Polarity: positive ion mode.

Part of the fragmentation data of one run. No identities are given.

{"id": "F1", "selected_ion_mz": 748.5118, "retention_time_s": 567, "peaks": [[185.116, 13], [283.260, 26], [325.155, 15], [361.220, 12], [577.374, 12], [699.480, 12], [745.510, 52], [745.612, 13], [745.833, 86], [746.169, 52], [746.492, 12], [746.523, 20], [746.566, 14], [748.510, 100]]}

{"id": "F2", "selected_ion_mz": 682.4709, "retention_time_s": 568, "peaks": [[117.089, 17], [157.124, 18], [175.135, 20], [243.158, 19], [283.265, 15], [385.193, 17], [401.232, 20], [625.380, 24], [645.440, 16], [665.459, 20], [679.474, 21], [679.554, 17], [679.989, 18], [682.465, 100]]}

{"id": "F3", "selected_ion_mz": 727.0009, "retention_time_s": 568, "peaks": [[108.087, 9], [195.149, 10], [227.807, 9], [283.264, 11], [301.212, 9], [469.287, 16], [651.383, 10], [723.494, 14], [723.562, 8], [724.242, 21], [724.542, 18], [724.596, 16], [725.013, 16], [727.001, 100]]}

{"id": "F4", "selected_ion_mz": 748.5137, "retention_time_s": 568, "peaks": [[243.161, 8], [283.267, 18], [330.227, 10], [369.345, 8], [381.233, 11], [469.296, 8], [642.423, 7], [745.159, 8], [745.507, 14], [745.838, 30], [746.034, 22], [746.173, 18], [746.526, 14], [748.509, 100]]}

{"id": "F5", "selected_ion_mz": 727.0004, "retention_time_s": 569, "peaks": [[117.090, 9], [137.107, 6], [283.262, 8], [361.227, 5], [390.309, 5], [428.763, 5], [548.364, 5], [685.440, 6], [723.560, 6], [724.024, 11], [724.245, 5], [724.528, 15], [725.480, 12], [727.001, 100]]}

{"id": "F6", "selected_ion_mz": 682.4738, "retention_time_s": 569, "peaks": [[115.077, 24], [137.105, 15], [195.148, 14], [215.152, 12], [219.168, 11], [234.834, 13], [283.265, 19], [297.237, 14], [401.238, 12], [403.241, 18], [645.447, 11], [679.453, 32], [679.994, 14], [682.472, 100]]}

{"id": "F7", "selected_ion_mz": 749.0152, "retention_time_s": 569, "peaks": [[166.126, 16], [283.259, 21], [697.146, 15], [745.501, 35], [745.552, 17], [745.841, 96], [746.042, 14], [746.174, 41], [746.504, 38], [746.543, 38], [746.852, 20], [746.927, 14], [747.036, 28], [749.019, 100]]}

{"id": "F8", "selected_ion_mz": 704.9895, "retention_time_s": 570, "peaks": [[115.073, 9], [148.122, 7], [163.086, 7], [175.134, 8], [206.140, 8], [233.170, 7], [262.144, 8], [316.914, 7], [395.232, 8], [701.522, 8], [702.008, 13], [702.515, 15], [703.022, 12], [704.990, 100]]}

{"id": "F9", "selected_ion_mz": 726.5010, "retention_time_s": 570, "peaks": [[81.033, 7], [108.085, 8], [233.171, 10], [283.262, 8], [389.247, 11], [395.245, 7], [439.211, 5], [602.041, 5], [723.481, 7], [723.539, 7], [724.004, 8], [724.240, 9], [724.550, 12], [726.499, 100]]}

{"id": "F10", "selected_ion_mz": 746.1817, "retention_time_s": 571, "peaks": [[108.086, 14], [117.089, 18], [195.141, 16], [283.267, 30], [302.705, 16], [351.225, 15], [403.262, 16], [487.304, 18], [495.391, 16], [742.616, 24], [743.542, 46], [743.602, 24], [744.580, 27], [746.173, 100]]}

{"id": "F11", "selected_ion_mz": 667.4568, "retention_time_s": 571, "peaks": [[99.086, 18], [157.099, 19], [175.134, 50], [185.121, 23], [208.141, 20], [234.176, 24], [621.450, 31], [663.763, 20], [664.478, 27], [665.340, 21], [665.438, 55], [665.479, 30], [665.542, 19], [667.454, 100]]}

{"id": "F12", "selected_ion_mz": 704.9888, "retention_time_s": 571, "peaks": [[137.106, 9], [145.108, 11], [157.118, 13], [161.120, 11], [267.175, 9], [283.263, 13], [292.290, 9], [368.327, 10], [403.171, 9], [415.337, 8], [428.300, 13], [702.535, 27], [703.109, 12], [704.991, 100]]}

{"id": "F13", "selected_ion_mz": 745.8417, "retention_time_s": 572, "peaks": [[117.092, 12], [201.167, 9], [327.142, 10], [409.263, 10], [412.983, 9], [438.300, 9], [462.290, 9], [493.431, 9], [713.703, 17], [742.608, 13], [743.543, 14], [743.598, 16], [744.170, 15], [745.831, 100]]}

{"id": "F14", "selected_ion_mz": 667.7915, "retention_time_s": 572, "peaks": [[108.083, 13], [117.091, 21], [175.132, 9], [217.167, 8], [234.179, 8], [267.174, 18], [273.193, 9], [506.327, 8], [621.421, 8], [664.440, 8], [664.505, 15], [665.443, 9], [665.513, 9], [667.785, 100]]}

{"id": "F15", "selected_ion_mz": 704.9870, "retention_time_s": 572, "peaks": [[129.097, 13], [228.142, 13], [230.143, 12], [267.190, 19], [283.257, 19], [296.866, 12], [403.238, 13], [563.382, 15], [648.434, 16], [701.571, 12], [701.995, 15], [702.527, 18], [703.473, 35], [704.987, 100]]}

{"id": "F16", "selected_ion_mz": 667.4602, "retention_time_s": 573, "peaks": [[115.074, 7], [117.091, 15], [175.134, 17], [179.117, 9], [186.127, 10], [233.171, 10], [273.187, 8], [286.814, 7], [605.599, 8], [641.918, 7], [664.444, 10], [665.404, 8], [665.497, 7], [667.452, 100]]}

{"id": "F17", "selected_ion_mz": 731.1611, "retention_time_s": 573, "peaks": [[224.170, 19], [237.156, 17], [264.175, 16], [293.195, 16], [302.209, 15], [445.280, 16], [447.288, 18], [641.432, 27], [727.510, 64], [727.628, 16], [728.500, 17], [728.570, 17], [729.575, 26], [731.164, 100]]}

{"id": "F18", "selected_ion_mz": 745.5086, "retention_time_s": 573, "peaks": [[115.078, 24], [253.287, 17], [294.865, 15], [302.212, 15], [366.238, 15], [455.357, 19], [487.311, 19], [497.329, 15], [660.461, 17], [742.389, 16], [742.569, 18], [743.569, 24], [743.606, 21], [745.505, 100]]}

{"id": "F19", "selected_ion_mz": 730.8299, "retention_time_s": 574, "peaks": [[87.046, 59], [108.088, 66], [172.113, 39], [215.146, 91], [262.201, 37], [324.246, 36], [693.956, 34], [698.437, 34], [704.990, 37], [727.496, 72], [727.563, 74], [728.002, 41], [728.516, 49], [730.831, 100]]}

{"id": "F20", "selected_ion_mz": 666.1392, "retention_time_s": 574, "peaks": [[87.047, 42], [99.081, 70], [117.091, 74], [157.101, 69], [272.158, 48], [284.836, 47], [291.166, 62], [306.207, 43], [438.810, 47], [552.319, 42], [574.861, 45], [663.310, 43], [663.472, 100], [664.461, 60]]}

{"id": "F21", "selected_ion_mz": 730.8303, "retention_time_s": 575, "peaks": [[108.102, 19], [133.086, 27], [175.130, 16], [215.167, 16], [313.201, 17], [391.235, 17], [677.440, 16], [727.008, 39], [727.538, 16], [727.675, 19], [728.557, 35], [728.846, 16], [729.176, 21], [730.831, 100]]}

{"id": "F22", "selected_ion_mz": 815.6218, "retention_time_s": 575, "peaks": [[99.082, 7], [161.116, 7], [171.065, 6], [233.171, 9], [350.912, 7], [357.199, 6], [383.279, 7], [466.297, 7], [505.336, 8], [616.440, 6], [697.460, 6], [793.539, 7], [813.613, 14], [815.622, 100]]}

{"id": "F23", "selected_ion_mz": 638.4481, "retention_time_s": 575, "peaks": [[190.900, 11], [200.083, 6], [225.105, 6], [233.177, 7], [283.264, 10], [353.206, 7], [425.375, 7], [569.856, 6], [635.415, 9], [635.504, 7], [635.704, 7], [635.975, 11], [636.433, 9], [638.446, 100]]}

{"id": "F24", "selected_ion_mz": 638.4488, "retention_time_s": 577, "peaks": [[217.102, 4], [223.184, 3], [264.265, 3], [273.181, 5], [284.259, 4], [411.356, 3], [533.617, 3], [612.325, 4], [635.426, 11], [635.525, 4], [635.973, 7], [636.360, 5], [636.471, 8], [638.451, 100]]}

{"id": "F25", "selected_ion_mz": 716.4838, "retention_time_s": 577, "peaks": [[117.093, 12], [157.104, 15], [166.125, 17], [175.130, 10], [247.830, 11], [257.244, 12], [347.168, 10], [374.251, 10], [466.795, 15], [486.335, 12], [658.095, 11], [679.468, 14], [714.586, 10], [716.483, 100]]}

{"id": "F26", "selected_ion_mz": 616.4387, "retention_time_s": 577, "peaks": [[212.913, 30], [228.914, 27], [229.920, 41], [245.937, 48], [246.927, 30], [287.947, 36], [290.927, 32], [331.952, 27], [393.968, 40], [475.997, 45], [477.989, 55], [540.009, 100], [558.014, 45], [616.434, 79]]}

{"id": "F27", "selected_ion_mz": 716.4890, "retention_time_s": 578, "peaks": [[175.132, 9], [227.177, 9], [267.182, 8], [268.814, 9], [285.848, 13], [291.208, 8], [336.715, 9], [583.916, 9], [682.481, 9], [709.849, 12], [712.579, 12], [713.537, 16], [714.838, 14], [716.484, 100]]}

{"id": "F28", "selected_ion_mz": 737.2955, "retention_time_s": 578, "peaks": [[123.084, 12], [166.131, 11], [396.365, 12], [457.266, 14], [569.377, 100], [570.387, 50], [571.370, 19], [612.401, 12], [682.469, 13], [733.498, 11], [734.553, 16], [735.503, 19], [735.566, 17], [735.690, 17]]}

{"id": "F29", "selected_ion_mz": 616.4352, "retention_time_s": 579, "peaks": [[229.919, 34], [245.938, 43], [269.931, 36], [287.947, 32], [289.945, 28], [290.929, 37], [311.949, 28], [351.961, 31], [455.991, 29], [475.997, 42], [477.993, 48], [540.002, 98], [558.020, 52], [616.435, 100]]}

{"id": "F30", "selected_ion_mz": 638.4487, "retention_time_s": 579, "peaks": [[121.101, 5], [214.791, 6], [283.266, 11], [303.131, 5], [333.192, 6], [471.231, 7], [483.245, 5], [622.038, 5], [635.426, 6], [635.503, 11], [635.969, 10], [636.469, 8], [636.550, 9], [638.451, 100]]}

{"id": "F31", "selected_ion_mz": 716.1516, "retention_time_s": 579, "peaks": [[244.169, 9], [265.136, 13], [273.121, 9], [286.869, 9], [482.504, 10], [489.837, 10], [563.366, 12], [634.258, 9], [709.476, 10], [712.504, 9], [713.505, 12], [713.553, 12], [714.528, 10], [716.150, 100]]}

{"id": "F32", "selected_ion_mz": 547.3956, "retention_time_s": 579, "peaks": [[193.015, 50], [194.014, 20], [222.226, 12], [263.179, 17], [293.259, 13], [294.246, 14], [298.344, 23], [305.137, 100], [323.146, 16], [524.428, 15], [527.363, 11], [544.467, 14], [545.249, 13], [545.403, 14]]}

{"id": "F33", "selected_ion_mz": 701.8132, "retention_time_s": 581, "peaks": [[87.041, 14], [175.128, 16], [195.808, 16], [215.050, 15], [215.148, 19], [221.138, 15], [277.218, 14], [280.265, 14], [391.215, 19], [484.384, 21], [679.464, 15], [699.521, 26], [699.571, 18], [701.812, 100]]}

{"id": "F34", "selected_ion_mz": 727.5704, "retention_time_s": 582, "peaks": [[243.817, 5], [332.952, 5], [361.245, 5], [362.264, 5], [492.259, 5], [505.346, 4], [595.221, 5], [701.955, 5], [724.242, 7], [724.745, 6], [725.482, 5], [725.524, 4], [725.823, 5], [727.571, 100]]}

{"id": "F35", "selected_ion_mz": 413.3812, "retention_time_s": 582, "peaks": [[97.063, 13], [123.064, 6], [123.081, 7], [137.129, 7], [213.159, 6], [223.087, 6], [270.242, 6], [283.246, 5], [298.253, 5], [355.293, 6], [396.315, 5], [411.229, 11], [411.786, 6], [413.379, 100]]}

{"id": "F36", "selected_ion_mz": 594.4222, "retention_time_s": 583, "peaks": [[152.113, 7], [209.077, 20], [211.065, 7], [253.149, 7], [263.129, 8], [283.261, 9], [329.096, 12], [426.970, 9], [428.984, 7], [502.937, 8], [591.400, 14], [591.542, 9], [592.392, 8], [594.424, 100]]}

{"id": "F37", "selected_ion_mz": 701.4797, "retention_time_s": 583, "peaks": [[117.093, 15], [159.135, 7], [206.145, 7], [244.167, 6], [248.165, 6], [253.196, 6], [281.132, 9], [409.271, 11], [459.279, 8], [512.127, 6], [519.341, 6], [692.772, 7], [699.573, 7], [701.473, 100]]}

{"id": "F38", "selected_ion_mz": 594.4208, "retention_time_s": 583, "peaks": [[163.149, 8], [173.079, 7], [190.902, 7], [301.225, 8], [309.301, 14], [309.334, 8], [310.313, 9], [337.118, 7], [358.272, 11], [589.151, 8], [591.391, 9], [591.434, 10], [591.590, 8], [594.414, 100]]}

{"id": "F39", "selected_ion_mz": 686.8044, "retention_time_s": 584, "peaks": [[108.083, 22], [136.049, 22], [175.130, 28], [242.187, 23], [277.230, 21], [325.220, 23], [350.996, 23], [403.243, 57], [519.331, 25], [683.483, 34], [683.542, 100], [683.995, 26], [684.547, 93], [686.803, 96]]}

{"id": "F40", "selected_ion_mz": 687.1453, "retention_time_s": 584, "peaks": [[157.081, 15], [273.187, 18], [403.241, 21], [438.279, 15], [545.284, 17], [597.065, 15], [679.473, 17], [683.482, 16], [683.535, 54], [684.545, 32], [685.443, 30], [685.472, 26], [685.549, 22], [687.140, 100]]}

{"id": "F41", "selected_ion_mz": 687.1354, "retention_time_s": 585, "peaks": [[115.077, 17], [175.112, 13], [175.129, 19], [389.233, 11], [403.245, 13], [623.408, 12], [670.861, 14], [683.549, 73], [684.543, 67], [684.975, 12], [685.445, 24], [685.503, 17], [685.556, 56], [687.136, 100]]}

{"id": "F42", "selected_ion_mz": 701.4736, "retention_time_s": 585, "peaks": [[175.130, 8], [187.119, 7], [233.176, 11], [273.177, 6], [336.730, 7], [398.263, 7], [460.803, 6], [694.157, 7], [697.584, 7], [698.012, 7], [698.983, 9], [699.530, 7], [699.564, 7], [701.474, 100]]}

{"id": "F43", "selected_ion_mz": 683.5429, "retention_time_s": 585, "peaks": [[81.032, 13], [118.970, 10], [171.140, 10], [359.210, 9], [380.248, 8], [438.292, 9], [438.787, 8], [447.296, 8], [495.313, 11], [680.495, 10], [680.544, 10], [681.009, 12], [681.423, 12], [683.538, 100]]}

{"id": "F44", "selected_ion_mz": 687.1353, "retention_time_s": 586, "peaks": [[195.804, 9], [253.840, 7], [264.182, 7], [340.947, 5], [403.248, 9], [447.297, 6], [602.439, 6], [679.813, 9], [683.549, 43], [684.545, 45], [685.422, 11], [685.473, 9], [685.546, 14], [687.135, 100]]}

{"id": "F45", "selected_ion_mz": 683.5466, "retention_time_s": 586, "peaks": [[195.149, 8], [248.159, 8], [267.179, 7], [308.224, 8], [447.279, 7], [467.812, 11], [541.406, 8], [604.422, 7], [621.418, 10], [680.538, 10], [681.286, 10], [681.440, 8], [681.567, 8], [683.549, 100]]}

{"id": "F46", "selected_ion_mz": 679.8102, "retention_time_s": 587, "peaks": [[115.076, 44], [117.093, 40], [244.167, 71], [247.833, 46], [267.178, 66], [306.206, 66], [380.244, 40], [409.277, 51], [447.298, 50], [467.306, 100], [496.821, 38], [676.799, 47], [677.117, 83], [677.458, 92]]}

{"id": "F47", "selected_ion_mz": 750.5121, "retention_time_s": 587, "peaks": [[156.111, 9], [157.101, 8], [242.159, 7], [338.235, 7], [364.254, 8], [421.092, 8], [495.304, 7], [503.332, 8], [679.471, 8], [747.508, 9], [747.740, 10], [748.529, 14], [748.842, 21], [750.510, 100]]}

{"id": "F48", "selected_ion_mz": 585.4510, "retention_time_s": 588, "peaks": [[203.090, 9], [266.109, 7], [291.983, 7], [310.312, 7], [329.965, 7], [405.333, 6], [419.332, 6], [512.279, 7], [529.382, 7], [572.956, 6], [582.549, 6], [582.971, 9], [583.414, 9], [585.446, 100]]}

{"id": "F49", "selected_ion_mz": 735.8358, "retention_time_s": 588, "peaks": [[228.143, 13], [285.159, 11], [309.280, 12], [322.208, 11], [389.250, 15], [448.303, 11], [467.234, 11], [525.357, 11], [644.452, 12], [732.166, 11], [732.570, 16], [733.510, 38], [734.007, 44], [735.844, 100]]}

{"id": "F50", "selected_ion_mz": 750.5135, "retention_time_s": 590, "peaks": [[217.050, 7], [234.835, 7], [291.851, 7], [344.904, 6], [364.252, 8], [439.277, 7], [568.884, 7], [571.362, 7], [585.470, 10], [626.920, 6], [637.409, 8], [748.536, 10], [748.856, 10], [750.515, 100]]}

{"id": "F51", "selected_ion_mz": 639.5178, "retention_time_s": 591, "peaks": [[83.088, 5], [321.318, 7], [342.299, 5], [382.198, 6], [383.885, 5], [460.251, 6], [553.188, 7], [592.290, 6], [636.560, 9], [637.008, 7], [637.393, 8], [637.471, 11], [637.528, 8], [639.517, 100]]}

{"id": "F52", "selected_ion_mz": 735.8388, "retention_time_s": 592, "peaks": [[166.130, 11], [233.172, 11], [250.144, 7], [264.172, 7], [361.174, 8], [380.248, 10], [397.670, 11], [682.123, 9], [699.455, 14], [732.995, 14], [733.492, 12], [733.551, 12], [734.337, 8], [735.829, 100]]}

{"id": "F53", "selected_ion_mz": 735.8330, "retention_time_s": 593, "peaks": [[161.088, 8], [224.172, 7], [254.177, 7], [257.829, 7], [271.216, 7], [283.221, 6], [351.231, 9], [383.182, 8], [401.189, 6], [408.274, 6], [729.704, 9], [732.527, 18], [733.498, 19], [735.835, 100]]}

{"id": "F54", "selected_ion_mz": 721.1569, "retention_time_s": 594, "peaks": [[108.093, 9], [215.147, 7], [233.174, 9], [264.169, 9], [323.787, 8], [325.207, 10], [467.311, 9], [479.549, 7], [494.120, 7], [705.495, 8], [717.435, 11], [719.347, 10], [719.497, 19], [721.161, 100]]}

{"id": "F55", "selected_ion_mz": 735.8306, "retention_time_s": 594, "peaks": [[81.043, 13], [179.113, 13], [184.885, 12], [265.217, 13], [267.125, 12], [340.232, 15], [474.299, 12], [511.337, 13], [690.464, 12], [695.420, 12], [733.550, 15], [733.626, 22], [734.002, 16], [735.833, 100]]}

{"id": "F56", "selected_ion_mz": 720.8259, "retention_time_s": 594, "peaks": [[117.091, 17], [157.128, 10], [175.131, 7], [196.140, 8], [224.185, 8], [240.836, 7], [344.028, 8], [467.405, 7], [507.855, 8], [717.504, 12], [717.647, 10], [717.987, 8], [718.493, 9], [720.823, 100]]}

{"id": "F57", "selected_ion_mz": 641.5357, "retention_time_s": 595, "peaks": [[211.094, 9], [228.099, 8], [311.947, 15], [393.208, 8], [467.379, 11], [544.592, 12], [638.435, 15], [638.512, 15], [638.939, 13], [639.304, 8], [639.483, 14], [639.523, 23], [639.958, 19], [641.530, 100]]}

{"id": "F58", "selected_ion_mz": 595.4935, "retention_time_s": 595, "peaks": [[89.059, 7], [124.083, 8], [179.076, 7], [258.103, 7], [305.130, 7], [337.112, 7], [353.115, 7], [366.023, 7], [367.195, 7], [368.183, 7], [550.963, 9], [593.317, 11], [593.394, 7], [595.489, 100]]}

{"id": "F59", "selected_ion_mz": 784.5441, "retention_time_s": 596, "peaks": [[90.971, 11], [108.088, 10], [139.090, 10], [311.288, 11], [388.331, 12], [415.201, 11], [438.289, 12], [471.845, 11], [495.834, 14], [781.497, 11], [781.600, 14], [782.058, 11], [782.550, 17], [784.533, 100]]}

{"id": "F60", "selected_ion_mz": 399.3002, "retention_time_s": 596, "peaks": [[107.049, 27], [113.083, 33], [114.075, 51], [130.096, 49], [131.078, 54], [133.975, 32], [139.077, 25], [175.106, 29], [198.002, 29], [224.102, 26], [268.981, 26], [357.996, 33], [397.189, 32], [397.293, 100]]}

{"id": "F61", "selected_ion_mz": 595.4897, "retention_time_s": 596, "peaks": [[89.060, 5], [148.957, 5], [281.113, 6], [285.158, 5], [286.943, 5], [366.139, 7], [565.364, 7], [587.891, 6], [593.342, 6], [593.392, 5], [593.461, 5], [593.513, 5], [593.591, 6], [595.492, 100]]}

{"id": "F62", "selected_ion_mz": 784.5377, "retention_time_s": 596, "peaks": [[129.972, 8], [267.188, 13], [320.886, 10], [368.189, 9], [380.749, 9], [622.306, 8], [622.349, 8], [748.025, 8], [751.097, 10], [775.572, 8], [781.460, 15], [781.610, 18], [782.539, 9], [784.538, 100]]}

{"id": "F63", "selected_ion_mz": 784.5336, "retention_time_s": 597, "peaks": [[166.117, 7], [224.170, 7], [231.062, 7], [292.158, 7], [335.231, 9], [409.287, 10], [470.254, 7], [780.554, 7], [781.581, 9], [782.026, 7], [782.070, 11], [782.550, 13], [782.612, 8], [784.534, 100]]}

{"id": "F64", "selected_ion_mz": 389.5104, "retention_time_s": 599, "peaks": [[123.083, 68], [135.053, 62], [175.977, 97], [180.973, 50], [190.890, 50], [200.995, 65], [211.091, 47], [219.060, 56], [221.233, 76], [266.134, 47], [317.056, 59], [331.263, 56], [333.266, 53], [387.297, 100]]}

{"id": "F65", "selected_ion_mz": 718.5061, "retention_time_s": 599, "peaks": [[99.087, 100], [163.117, 70], [206.138, 64], [228.144, 66], [291.213, 86], [302.205, 90], [351.240, 76], [397.953, 76], [429.335, 66], [489.330, 62], [557.643, 82], [604.885, 76], [678.586, 68], [715.522, 70]]}

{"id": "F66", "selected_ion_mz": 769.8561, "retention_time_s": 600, "peaks": [[228.212, 25], [279.202, 24], [430.729, 25], [432.951, 30], [485.331, 39], [486.345, 47], [605.464, 28], [611.452, 26], [741.018, 26], [741.520, 40], [765.522, 30], [767.575, 88], [768.071, 93], [769.847, 100]]}

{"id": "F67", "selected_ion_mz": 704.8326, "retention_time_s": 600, "peaks": [[87.041, 35], [117.088, 73], [123.039, 39], [209.082, 33], [295.009, 35], [390.298, 52], [503.327, 35], [649.681, 41], [663.367, 34], [680.499, 41], [701.431, 36], [701.481, 60], [701.533, 100], [702.455, 39]]}

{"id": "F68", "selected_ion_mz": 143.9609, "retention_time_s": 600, "peaks": [[114.959, 14], [115.949, 5], [116.968, 7], [121.966, 100], [122.018, 11], [126.960, 6], [127.976, 6], [131.962, 96]]}

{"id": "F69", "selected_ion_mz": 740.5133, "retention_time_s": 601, "peaks": [[108.087, 10], [217.125, 11], [353.235, 9], [583.396, 12], [596.427, 12], [641.938, 9], [685.430, 9], [737.192, 12], [737.497, 16], [738.031, 29], [738.271, 17], [738.515, 15], [739.007, 9], [740.513, 100]]}

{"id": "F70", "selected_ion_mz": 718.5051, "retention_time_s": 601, "peaks": [[166.963, 14], [288.187, 13], [371.246, 16], [383.134, 16], [443.293, 13], [551.311, 21], [584.384, 12], [605.901, 13], [607.393, 20], [705.489, 14], [715.537, 13], [716.035, 29], [716.519, 28], [718.503, 100]]}

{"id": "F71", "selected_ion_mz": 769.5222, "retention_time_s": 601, "peaks": [[137.104, 16], [176.963, 19], [215.996, 16], [273.189, 24], [435.234, 19], [446.277, 27], [587.466, 17], [605.429, 16], [661.682, 18], [725.809, 21], [764.161, 17], [766.535, 17], [767.590, 71], [769.525, 100]]}

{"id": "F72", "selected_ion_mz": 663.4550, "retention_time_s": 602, "peaks": [[307.100, 10], [327.078, 13], [383.138, 9], [384.151, 10], [439.203, 49], [440.199, 12], [495.267, 89], [496.266, 24], [551.331, 34], [552.330, 22], [553.335, 10], [607.388, 51], [660.580, 9], [663.459, 100]]}

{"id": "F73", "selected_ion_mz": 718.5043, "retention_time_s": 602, "peaks": [[117.089, 18], [181.084, 13], [277.195, 13], [315.714, 13], [371.257, 16], [383.132, 15], [462.311, 12], [551.329, 25], [663.467, 18], [688.210, 15], [715.133, 17], [715.612, 18], [715.807, 15], [718.503, 100]]}

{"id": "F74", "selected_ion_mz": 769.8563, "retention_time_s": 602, "peaks": [[123.042, 13], [179.106, 9], [229.141, 16], [263.166, 10], [279.197, 13], [323.247, 12], [390.308, 13], [395.243, 9], [487.311, 16], [723.991, 9], [767.606, 43], [768.074, 11], [768.196, 9], [769.853, 100]]}

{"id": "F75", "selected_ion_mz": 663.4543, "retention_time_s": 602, "peaks": [[327.075, 21], [328.081, 11], [383.138, 41], [384.144, 22], [439.202, 64], [440.201, 18], [495.265, 86], [496.271, 70], [551.328, 57], [552.332, 27], [607.397, 45], [608.393, 17], [661.485, 10], [663.460, 100]]}

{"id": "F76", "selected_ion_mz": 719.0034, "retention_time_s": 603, "peaks": [[228.823, 26], [379.247, 26], [383.138, 74], [429.287, 29], [439.196, 41], [495.271, 84], [551.331, 100], [554.445, 28], [607.390, 54], [608.396, 27], [663.452, 97], [664.452, 39], [715.585, 32], [719.005, 99]]}

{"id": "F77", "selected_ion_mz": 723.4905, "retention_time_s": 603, "peaks": [[383.137, 5], [439.201, 9], [495.270, 11], [551.332, 11], [607.388, 6], [608.399, 4], [663.456, 20], [664.458, 13], [685.435, 100], [686.439, 30], [687.445, 6], [720.822, 8], [721.161, 12], [721.498, 4]]}

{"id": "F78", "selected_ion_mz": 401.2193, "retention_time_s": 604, "peaks": [[115.967, 10], [352.680, 71], [353.178, 12], [353.677, 15], [354.177, 14], [367.995, 14], [369.006, 7], [378.002, 35], [378.997, 12], [380.002, 6], [389.706, 18], [390.213, 10], [390.708, 12], [399.308, 100]]}

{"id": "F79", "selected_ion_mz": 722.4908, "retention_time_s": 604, "peaks": [[327.081, 4], [383.139, 5], [439.205, 12], [495.267, 19], [496.273, 7], [551.334, 13], [552.339, 7], [607.394, 15], [663.456, 32], [664.459, 17], [685.436, 100], [686.437, 31], [718.503, 4], [720.819, 5]]}

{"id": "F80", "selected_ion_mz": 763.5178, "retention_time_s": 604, "peaks": [[101.070, 100], [228.189, 4], [273.175, 5], [351.227, 5], [372.119, 5], [447.293, 5], [562.879, 5], [663.448, 6], [706.169, 15], [706.484, 13], [706.816, 12], [759.538, 4], [760.232, 5], [761.483, 4]]}

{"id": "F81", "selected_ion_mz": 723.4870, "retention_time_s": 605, "peaks": [[383.139, 4], [439.206, 7], [495.264, 6], [551.330, 8], [607.393, 7], [663.455, 27], [664.461, 13], [665.458, 4], [685.435, 100], [686.438, 32], [720.816, 4], [721.162, 5], [721.496, 4]]}

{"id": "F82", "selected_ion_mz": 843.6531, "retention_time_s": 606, "peaks": [[175.078, 11], [179.105, 8], [181.115, 11], [367.196, 8], [585.003, 8], [611.509, 8], [674.948, 8], [784.535, 8], [788.869, 9], [841.235, 11], [841.472, 15], [841.568, 12], [841.910, 35], [843.655, 100]]}

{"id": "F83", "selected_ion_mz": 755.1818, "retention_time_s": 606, "peaks": [[87.044, 12], [177.173, 10], [273.183, 13], [410.759, 10], [598.901, 11], [652.959, 12], [685.431, 17], [685.464, 16], [698.895, 10], [738.753, 13], [751.611, 11], [753.536, 24], [753.593, 17], [755.176, 100]]}

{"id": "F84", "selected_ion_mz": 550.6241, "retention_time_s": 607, "peaks": [[153.090, 2], [232.140, 3], [238.153, 2], [270.035, 2], [296.328, 4], [298.343, 7], [305.150, 2], [316.032, 3], [446.262, 3], [490.327, 3], [536.432, 3], [547.369, 3], [548.616, 4], [550.629, 100]]}

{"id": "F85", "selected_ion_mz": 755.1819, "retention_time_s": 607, "peaks": [[98.072, 7], [117.096, 8], [165.097, 12], [173.078, 7], [253.130, 7], [257.838, 9], [288.046, 7], [474.300, 8], [637.380, 8], [674.482, 9], [752.595, 8], [753.001, 13], [753.510, 10], [755.185, 100]]}

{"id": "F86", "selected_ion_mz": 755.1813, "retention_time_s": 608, "peaks": [[176.790, 7], [217.106, 6], [244.160, 7], [351.891, 8], [477.666, 6], [540.112, 7], [693.448, 7], [747.904, 7], [751.490, 8], [751.531, 7], [751.597, 8], [752.599, 8], [753.603, 7], [755.181, 100]]}

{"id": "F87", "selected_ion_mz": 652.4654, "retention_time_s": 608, "peaks": [[117.961, 8], [165.016, 8], [209.042, 9], [243.156, 8], [273.169, 10], [283.289, 9], [467.812, 15], [485.182, 10], [570.692, 10], [649.448, 29], [650.357, 8], [650.461, 11], [650.591, 9], [652.460, 100]]}

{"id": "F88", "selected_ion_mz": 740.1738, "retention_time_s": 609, "peaks": [[101.076, 25], [253.127, 30], [301.202, 24], [358.228, 26], [382.995, 23], [413.253, 22], [518.349, 26], [685.447, 66], [701.413, 23], [715.486, 22], [736.501, 25], [737.516, 23], [738.505, 52], [740.165, 100]]}

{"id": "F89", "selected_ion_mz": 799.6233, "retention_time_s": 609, "peaks": [[173.026, 5], [190.906, 3], [351.233, 4], [366.243, 6], [740.171, 5], [740.513, 3], [775.308, 4], [784.268, 4], [795.596, 5], [795.664, 3], [796.060, 5], [796.636, 5], [797.583, 12], [799.624, 100]]}

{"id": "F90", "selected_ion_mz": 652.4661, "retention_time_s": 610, "peaks": [[126.098, 11], [131.072, 9], [295.161, 21], [309.164, 10], [346.148, 10], [355.293, 9], [391.286, 9], [443.311, 11], [567.359, 9], [649.429, 16], [649.984, 16], [650.259, 12], [650.663, 9], [652.467, 100]]}

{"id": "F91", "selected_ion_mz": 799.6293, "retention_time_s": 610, "peaks": [[206.144, 6], [277.171, 5], [295.142, 5], [312.219, 5], [485.669, 5], [494.827, 4], [612.385, 5], [740.176, 9], [740.515, 12], [796.507, 5], [796.592, 5], [797.550, 5], [797.624, 10], [799.628, 100]]}
